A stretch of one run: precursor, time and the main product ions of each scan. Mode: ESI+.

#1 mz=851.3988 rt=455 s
(851.3953 40), (809.0106 38), (808.4573 36), (807.9984 114), (807.9331 52), (704.0519 36), (682.0408 42), (681.4081 41), (676.9589 36), (654.1364 38),
(624.2736 48), (616.2203 36), (492.5336 35), (463.8972 35), (462.0163 38), (439.2005 93), (438.1966 264), (437.1945 1000), (406.2410 45), (375.0083 33),
(351.0635 31), (335.6529 34), (319.2189 31), (303.1179 44), (296.9537 48), (202.9180 36), (184.0694 52), (139.0910 39)

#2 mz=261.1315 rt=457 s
(261.1330 1000), (245.8134 55), (237.8785 86), (237.0289 63), (236.9907 94), (236.2740 75), (227.9907 106), (216.1080 75), (203.0178 118), (185.1667 106),
(178.9906 106), (177.9895 86), (162.1333 125), (158.9989 129), (130.9990 78), (125.0272 118)

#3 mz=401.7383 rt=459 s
(401.7411 416), (393.2354 130), (389.7591 97), (376.1433 104), (375.4206 130), (369.2012 178), (368.1976 164), (367.1952 1000), (362.7491 134), (341.1666 145),
(339.2212 134), (316.0087 126), (307.2159 152), (304.2628 186), (304.0247 97), (300.0220 123), (296.0347 108), (259.1237 104), (247.0784 123), (223.0258 104),
(215.9863 97), (184.0730 249), (182.0985 149), (154.9479 167), (136.9316 123), (124.9992 97), (120.9702 93), (91.0556 97)

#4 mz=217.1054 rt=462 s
(217.1070 1000), (215.2553 70), (195.1140 68), (185.8745 73), (179.1220 65), (177.0095 48), (176.9715 70), (174.9568 37), (171.1143 54), (158.0152 87),
(156.9778 37), (155.9846 113), (151.0850 73), (137.0407 79), (134.9258 59), (133.9294 59), (84.9645 93)

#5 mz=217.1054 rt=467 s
(217.1042 1000), (215.2545 63), (207.0193 55), (206.0008 58), (205.0795 89), (190.1418 61), (188.1342 79), (176.9761 55), (175.0917 118), (174.9774 158),
(174.9037 95), (173.0316 50), (160.9409 76), (144.9581 76), (142.9698 68), (142.9539 39), (140.9509 68), (139.0101 61), (133.9245 79), (106.0753 63)

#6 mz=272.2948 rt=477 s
(272.2945 1000), (270.3111 100), (243.0891 103), (240.9895 96), (207.0279 61), (194.9477 100), (184.0320 73), (171.1036 80), (171.0340 92), (147.1147 88),
(146.0514 165), (139.9881 80), (128.0051 80), (118.1384 80), (117.0721 92), (95.0855 134), (85.0990 42), (83.0453 92)

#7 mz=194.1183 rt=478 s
(194.1189 1000), (188.8578 69), (176.0885 109), (175.0401 63), (152.9668 89), (152.0327 106), (151.0965 165), (142.9534 43), (142.0972 69), (139.1025 63),
(138.9653 116), (135.9141 99), (135.0433 185), (133.0838 40), (120.0934 86)

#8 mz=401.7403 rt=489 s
(401.7379 479), (389.1841 88), (379.2504 93), (379.1842 90), (370.2485 162), (369.2053 80), (368.1973 255), (367.1946 1000), (354.0316 85), (310.3179 77),
(309.1386 82), (299.2315 85), (283.7961 80), (277.0894 85), (268.0663 95), (250.0430 101), (240.1523 80), (237.0834 88), (236.9502 80), (215.1797 93),
(213.9446 85), (197.9859 80), (192.9511 113), (184.0696 237), (166.0620 82), (138.0891 75), (136.9290 113), (115.9646 90)

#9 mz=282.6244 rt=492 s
(271.9307 212), (265.1542 203), (257.9603 292), (255.9734 363), (250.0916 265), (245.0941 212), (243.1279 407), (240.1378 212), (233.0608 283), (228.9734 212),
(210.9711 398), (210.8876 212), (202.9884 274), (198.8979 257), (193.0551 292), (190.9659 319), (185.0784 239), (184.0704 230), (183.0412 310), (172.9460 230),
(159.0076 265), (154.9444 646), (139.0362 239), (137.1025 221), (136.9273 1000), (127.1131 230), (119.0893 327), (118.9195 504)

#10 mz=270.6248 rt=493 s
(251.1934 273), (244.2621 532), (242.0591 312), (240.1049 351), (237.1168 312), (228.2379 364), (218.0691 299), (212.9881 442), (210.9699 234), (192.9557 662),
(171.1185 325), (154.9466 377), (145.0634 195), (141.0958 234), (136.9322 857), (133.8495 338), (118.9227 1000)

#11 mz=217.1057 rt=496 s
(217.1037 1000), (197.9191 72), (194.9959 77), (192.9724 190), (183.0614 79), (174.9002 47), (166.0959 74), (165.0856 74), (159.1302 37), (156.9732 47),
(154.9349 49), (152.9728 49), (139.9938 69), (133.9274 121), (132.0554 84), (85.1007 67)

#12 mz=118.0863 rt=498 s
(118.0862 1000), (85.9469 82)

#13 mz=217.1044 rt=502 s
(217.1054 1000), (211.9612 72), (196.0350 82), (193.9858 117), (177.0243 79), (171.0268 72), (158.0154 110), (140.0040 113), (136.0704 72), (133.9306 69),
(98.9805 100)

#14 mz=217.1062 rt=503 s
(217.1060 1000), (210.9449 39), (193.0244 100), (183.0313 56), (177.0149 44), (175.0951 56), (174.9891 81), (161.0771 78), (161.0248 50), (155.9751 106),
(149.0134 58), (140.0094 97), (136.9328 94), (102.9417 58), (97.1001 81)

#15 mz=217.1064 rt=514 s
(217.1070 1000), (199.1243 54), (192.9145 56), (191.0327 86), (176.9533 46), (174.9587 103), (172.9966 34), (171.0086 42), (167.1011 68), (158.0187 73),
(156.8894 100), (151.1122 46), (135.9278 112), (133.9340 100), (130.9050 42)

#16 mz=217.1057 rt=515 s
(217.1080 1000), (194.9843 37), (174.9558 49), (160.0874 47), (158.9573 33), (157.0073 63), (153.9324 60), (151.0892 47), (135.9086 58), (134.9247 42),
(133.9292 107), (131.1189 53)

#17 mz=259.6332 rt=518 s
(258.1325 79), (257.1392 240), (240.0312 92), (231.0179 79), (228.9759 349), (219.9651 83), (210.9604 79), (199.9615 105), (198.1224 118), (192.9613 153),
(178.9399 87), (172.9573 87), (166.9824 114), (165.0040 70), (164.9634 148), (164.0026 114), (162.9409 100), (154.9444 441), (148.0619 65), (136.9297 1000),
(131.0811 114), (120.0204 114), (118.9223 310), (117.9609 122), (105.0655 114), (98.9758 188), (95.0864 140)

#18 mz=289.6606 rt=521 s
(282.0274 147), (272.9978 125), (270.9737 151), (269.0095 263), (265.2593 147), (258.0098 164), (257.0067 138), (256.9514 155), (256.0049 328), (255.0118 142),
(240.1001 1000), (232.9518 116), (227.1869 129), (225.0416 159), (217.0195 129), (199.0606 138), (199.0014 190), (184.0773 142), (170.9195 147), (168.0419 121),
(167.0408 142), (162.9457 147), (153.1347 177), (142.9446 121), (121.1031 168), (110.9978 147), (109.1044 134), (86.0972 358)

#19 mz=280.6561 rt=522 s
(265.2254 271), (262.8423 220), (258.0353 229), (240.1064 398), (228.9799 932), (217.0790 297), (210.9667 186), (198.9668 517), (192.9699 280), (192.9055 203),
(184.0673 593), (182.0665 186), (167.0475 534), (163.0210 246), (156.8930 1000), (154.9442 297), (151.9263 203), (149.1258 203), (139.0328 246), (136.9310 890),
(132.0064 246), (104.1066 585), (104.0911 195), (86.0983 500), (85.0996 305)

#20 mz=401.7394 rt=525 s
(401.7406 293), (400.1872 51), (399.3158 64), (389.2554 55), (385.2206 44), (383.7751 40), (380.7523 56), (379.2570 66), (376.8816 43), (371.2637 99),
(370.2396 47), (369.1985 64), (368.2035 173), (367.1950 1000), (345.2400 41), (341.2146 38), (264.2725 82), (262.1312 40), (256.0048 49), (192.9512 51),
(185.0744 54), (184.0753 194), (142.0280 38), (119.0155 40), (118.9229 79), (104.1047 38), (94.0675 40), (85.1014 40)

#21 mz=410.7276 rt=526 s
(399.2611 145), (391.7755 174), (386.1760 196), (382.1606 404), (381.1972 157), (380.4680 230), (380.2683 400), (371.7649 408), (371.2661 1000), (362.7738 153),
(362.2564 591), (342.2258 157), (341.1962 187), (341.1679 264), (337.2025 200), (259.1354 187), (246.9502 179), (244.1230 153), (229.0562 179), (222.9379 136),
(217.9610 153), (194.9954 140), (189.0260 179), (168.0120 145), (162.9512 132), (121.1037 187), (117.0501 136), (86.0971 464)

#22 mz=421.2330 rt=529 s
(421.2331 1000), (419.1762 105), (411.7348 22), (410.2926 24), (402.2436 23), (401.7458 61), (390.7711 27), (380.7752 23), (372.2538 25), (371.7682 48),
(371.2656 104), (371.2198 21), (367.1917 52), (344.2101 20), (341.1760 29), (335.1743 21), (321.1870 20), (321.1463 83), (248.1573 28), (239.1319 21),
(221.0526 48), (203.0474 20), (184.0736 62), (163.0091 21), (160.9732 24), (146.9837 61), (124.9996 23), (104.1121 20)

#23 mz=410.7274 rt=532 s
(392.7202 200), (389.7134 309), (385.1740 226), (383.1664 435), (380.7742 170), (372.1336 143), (371.7623 222), (371.2671 991), (371.1929 152), (362.2593 448),
(341.1792 1000), (339.1651 252), (337.2065 143), (302.2867 174), (271.9887 148), (265.2536 156), (264.2704 152), (261.9618 170), (261.1610 204), (257.0685 152),
(239.2371 187), (239.1454 143), (215.0525 170), (201.1745 143), (184.0756 448), (136.9380 148), (118.9194 156), (101.0654 161)

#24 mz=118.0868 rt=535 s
(118.0860 1000), (118.0369 30), (118.0128 30), (117.9589 277), (116.9689 126)

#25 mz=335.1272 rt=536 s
(335.1259 1000), (317.6543 46), (317.2185 30), (317.1723 66), (316.6676 230), (302.6715 50), (295.1772 50), (294.9054 30), (256.0773 40), (253.1202 34),
(250.8902 29), (240.9982 29), (240.0819 41), (239.0480 49), (233.2190 30), (230.9375 41), (198.0130 37), (192.9974 30), (191.0218 30), (185.1011 50),
(173.0173 91), (169.0164 31), (163.0150 53), (156.0755 46), (155.0027 34), (154.9445 79), (104.1081 77), (86.0971 89)

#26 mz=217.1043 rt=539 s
(217.1038 1000), (194.9478 91), (188.9839 115), (184.9576 73), (176.9488 66), (175.9846 70), (175.9180 91), (156.8914 91), (151.9418 122), (147.0898 70),
(141.8939 45)

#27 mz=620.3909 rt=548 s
(620.3958 503), (618.3773 23), (610.1784 15), (600.2628 12), (479.3393 40), (477.3630 14), (469.7528 16), (464.3397 11), (455.3057 12), (437.3296 37),
(423.7651 11), (420.2571 13), (413.9710 12), (395.3207 13), (395.0102 14), (380.6615 12), (341.3132 28), (330.9395 11), (274.2772 13), (265.2599 23),
(249.2488 10), (211.1040 12), (185.0757 20), (184.0742 1000), (166.0641 16), (125.0001 42), (97.0714 13), (86.0955 29)

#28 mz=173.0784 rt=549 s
(173.0793 1000), (153.9587 70), (140.9531 96), (133.9996 40), (133.9262 74), (132.9591 77), (125.9664 96), (117.0729 103), (85.0401 110), (84.9588 125)

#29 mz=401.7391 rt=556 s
(401.7402 235), (390.2569 39), (389.7586 54), (380.7484 77), (380.2588 58), (379.2473 48), (371.1875 53), (370.9326 29), (370.2480 40), (368.1999 156),
(367.1945 1000), (367.1555 73), (362.2605 41), (346.2291 34), (240.0298 28), (227.0563 30), (210.9649 51), (197.9861 41), (192.9544 42), (184.0726 100),
(183.0207 30), (179.0365 30), (176.9119 35), (172.0264 38), (143.0830 32), (136.9314 67), (131.0066 29), (84.0832 29)

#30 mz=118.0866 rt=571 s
(118.0871 1000), (117.9578 46), (117.0675 100), (116.9729 150)

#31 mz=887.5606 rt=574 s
(887.5516 55), (885.5070 53), (884.5262 208), (884.4545 66), (883.4827 41), (870.5255 48), (869.4261 57), (868.4207 100), (765.5215 42), (681.3787 52),
(629.5401 64), (628.5333 246), (627.5366 615), (627.4681 63), (625.5275 90), (564.5142 44), (563.5107 42), (502.3245 38), (342.3124 75), (341.3061 227),
(339.2968 63), (267.2677 46), (235.0505 39), (203.1800 41), (185.0714 52), (184.0731 1000), (125.0967 40), (119.0865 47)

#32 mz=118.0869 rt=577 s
(118.0866 1000), (112.9496 48)

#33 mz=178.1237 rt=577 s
(178.1239 1000), (165.1070 133), (154.9395 64), (153.9415 88), (148.0935 88), (121.0801 88), (119.0492 215), (114.9490 79), (94.9069 106), (91.0555 73)

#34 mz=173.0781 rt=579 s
(173.0796 1000), (167.9660 85), (153.9616 81), (149.9633 77), (149.9445 67), (143.9725 92), (141.0562 148), (133.9245 106), (132.9457 63), (131.0694 137),
(103.0765 53), (86.0963 158)

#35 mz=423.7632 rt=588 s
(423.7662 1000), (419.2579 260), (403.2380 210), (402.2847 240), (402.2408 230), (401.7406 320), (387.2026 725), (381.2490 210), (371.2654 895), (369.1983 375),
(368.1881 220), (367.1905 525), (347.0486 205), (343.1889 190), (341.1812 655), (328.1344 185), (291.1576 195), (247.0817 365), (229.0733 245), (215.0163 270),
(214.0192 185), (184.0730 310), (181.0271 210), (135.1246 195), (124.9955 230), (94.0640 230), (87.0996 210), (86.0889 225)

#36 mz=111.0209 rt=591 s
(111.0180 115), (109.0180 145), (106.0145 121), (100.9168 48), (100.0297 199), (100.0115 462), (99.0560 48), (99.0132 284), (98.9610 48), (97.9981 190),
(97.0097 623), (96.0093 88), (89.0026 208), (88.0053 1000), (87.0044 402), (86.0154 51), (83.9954 103), (82.9976 91), (82.9769 48), (82.9455 54),
(78.9993 707), (78.0000 97)

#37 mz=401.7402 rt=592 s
(401.7413 219), (399.3075 175), (399.2751 135), (389.7655 28), (389.2667 57), (385.2065 45), (380.2775 30), (375.2680 26), (369.2067 36), (368.1992 192),
(367.1956 1000), (344.2009 31), (343.1917 26), (297.1168 29), (288.1577 30), (280.1657 29), (259.1066 31), (236.1723 27), (210.9709 85), (192.9579 56),
(192.0414 30), (184.0773 71), (175.1503 34), (169.0300 29), (162.9484 29), (154.9459 38), (136.9303 134), (83.0103 27)

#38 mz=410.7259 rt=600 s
(383.1736 129), (382.1741 161), (380.2847 122), (371.7610 146), (362.2606 112), (349.0146 100), (345.2086 129), (341.1808 268), (339.2124 112), (338.2079 207),
(337.2028 1000), (319.1949 786), (271.1011 97), (262.0787 126), (240.2574 119), (239.2339 246), (229.0155 102), (211.0360 126), (184.0770 107), (182.0052 100),
(180.9578 102), (163.0172 170), (162.9452 195), (147.1192 97), (125.0028 185), (120.0870 97), (95.0854 126), (86.1041 153)

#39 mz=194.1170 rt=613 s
(194.1187 1000), (143.9780 86), (122.0973 76), (120.0822 117), (99.0433 51)

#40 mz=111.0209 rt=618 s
(111.0190 382), (109.0226 764), (106.0190 809), (100.0112 652), (98.0073 259), (97.0068 1000), (92.9244 371), (91.0117 371), (89.0053 360), (88.0032 281),
(79.0013 742), (77.9990 416)

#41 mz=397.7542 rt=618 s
(395.2485 102), (389.2664 98), (385.1973 91), (371.2391 80), (367.1967 316), (337.2047 185), (336.1974 178), (335.1921 1000), (318.1797 80), (317.1803 640),
(313.2113 164), (296.2862 80), (251.0923 102), (236.9353 98), (217.0594 102), (210.9734 138), (209.0487 84), (204.0410 127), (184.0669 127), (162.9498 84),
(151.0071 131), (149.0305 98), (137.0655 98), (132.0917 73), (125.0039 113), (107.0877 109), (101.0562 73), (86.0943 87)

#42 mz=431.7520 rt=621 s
(429.2806 559), (419.2648 387), (388.2709 462), (385.1781 688), (384.7053 398), (384.1707 602), (353.2946 527), (340.2173 409), (337.6666 387), (302.8907 419),
(299.2011 430), (297.0729 365), (291.0774 441), (285.1115 495), (239.2367 409), (231.0696 656), (210.9347 365), (209.0301 409), (203.0078 527), (195.0191 419),
(191.0193 365), (184.0712 936), (180.9949 365), (176.9849 398), (155.0108 656), (143.0002 462), (118.9918 387), (86.0991 1000)

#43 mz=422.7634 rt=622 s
(411.7687 38), (401.7399 62), (389.2422 61), (369.1977 61), (368.2035 97), (367.1939 1000), (353.7527 45), (338.1556 36), (327.1172 39), (313.2070 57),
(269.0988 34), (243.0110 33), (241.0725 36), (211.9671 33), (209.0384 53), (198.9740 51), (191.0390 61), (185.0046 41), (184.0739 71), (181.0316 78),
(171.1942 50), (166.0631 36), (164.0207 34), (163.0140 78), (162.9659 52), (137.0019 102), (125.0005 69), (86.0949 71)

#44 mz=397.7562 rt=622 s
(397.7561 693), (380.2588 110), (368.2028 113), (367.1930 360), (338.3401 93), (338.2007 147), (336.1888 357), (335.1870 993), (319.1784 93), (318.2097 110),
(318.1744 147), (317.1810 1000), (309.1277 87), (275.0544 110), (241.1087 83), (235.0979 103), (231.1074 93), (209.0494 90), (192.9556 237), (186.1361 93),
(184.0712 240), (183.0444 83), (163.0137 213), (162.9305 83), (149.0242 120), (141.9559 110), (125.0013 240), (107.0466 113)

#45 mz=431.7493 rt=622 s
(429.3372 319), (429.2741 227), (426.7245 227), (413.8605 255), (389.2622 248), (387.1480 255), (384.1792 284), (383.1658 227), (382.1764 227), (375.3208 262),
(313.1391 248), (275.0567 234), (270.0909 234), (250.1156 227), (237.0133 234), (207.0700 277), (198.9988 475), (195.0538 277), (184.0726 1000), (181.0260 376),
(181.0070 255), (170.0031 241), (166.9944 518), (163.0137 440), (142.9655 227), (107.0714 291), (104.1084 234), (86.0950 426)

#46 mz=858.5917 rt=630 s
(858.5870 298), (856.5666 137), (856.5026 27), (855.5660 94), (854.5625 122), (840.5777 14), (838.5641 15), (836.4626 13), (800.5369 21), (799.5122 40),
(799.4181 13), (796.4866 16), (795.4866 28), (756.5403 24), (675.5123 69), (674.5239 16), (672.4920 24), (671.4799 19), (623.5061 23), (519.1538 18),
(502.3352 17), (341.2982 21), (278.1169 14), (185.0760 45), (184.0742 1000), (166.0618 37), (149.8774 14), (86.0953 16)

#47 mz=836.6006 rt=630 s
(836.6030 259), (835.0316 26), (834.5893 50), (834.5360 36), (833.5833 70), (832.5764 60), (819.5841 12), (818.5911 33), (815.5500 11), (814.5593 12),
(718.5009 14), (550.3304 11), (478.3346 27), (186.0817 13), (185.0784 103), (184.0739 1000), (166.0641 27), (125.0000 40), (86.0963 22)

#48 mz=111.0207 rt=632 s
(111.0213 333), (109.0190 468), (106.0167 262), (105.9797 270), (100.0116 163), (98.0056 241), (97.0122 362), (91.0090 220), (90.0094 213), (89.0043 347),
(88.0038 1000), (79.0003 404), (77.9991 177)

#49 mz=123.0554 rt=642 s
(123.0548 1000), (78.0361 25)

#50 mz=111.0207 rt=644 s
(109.0147 132), (106.0182 316), (100.0126 232), (99.9469 125), (97.0098 173), (89.0032 210), (88.0044 1000), (83.9888 121), (75.0024 77)

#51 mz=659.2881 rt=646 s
(659.2875 1000), (656.4177 20), (642.3763 14), (641.9150 18), (639.3154 35), (614.5769 15), (583.2465 26), (582.2467 19), (536.4823 15), (528.1831 16),
(521.4122 24), (508.2955 14), (454.7243 15), (446.9548 14), (391.2371 16), (353.3612 21), (337.0225 18), (336.3279 30), (293.2144 15), (261.1371 20),
(260.9869 16), (251.0880 25), (244.0682 14), (155.0058 36), (135.0177 13), (131.0875 20), (122.0989 18), (79.0578 26)

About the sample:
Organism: Mus musculus
Mass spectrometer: Bruker impact HD (Q-TOF)
Study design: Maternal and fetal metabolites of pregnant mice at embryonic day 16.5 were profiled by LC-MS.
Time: embryonic day 16.5
Title: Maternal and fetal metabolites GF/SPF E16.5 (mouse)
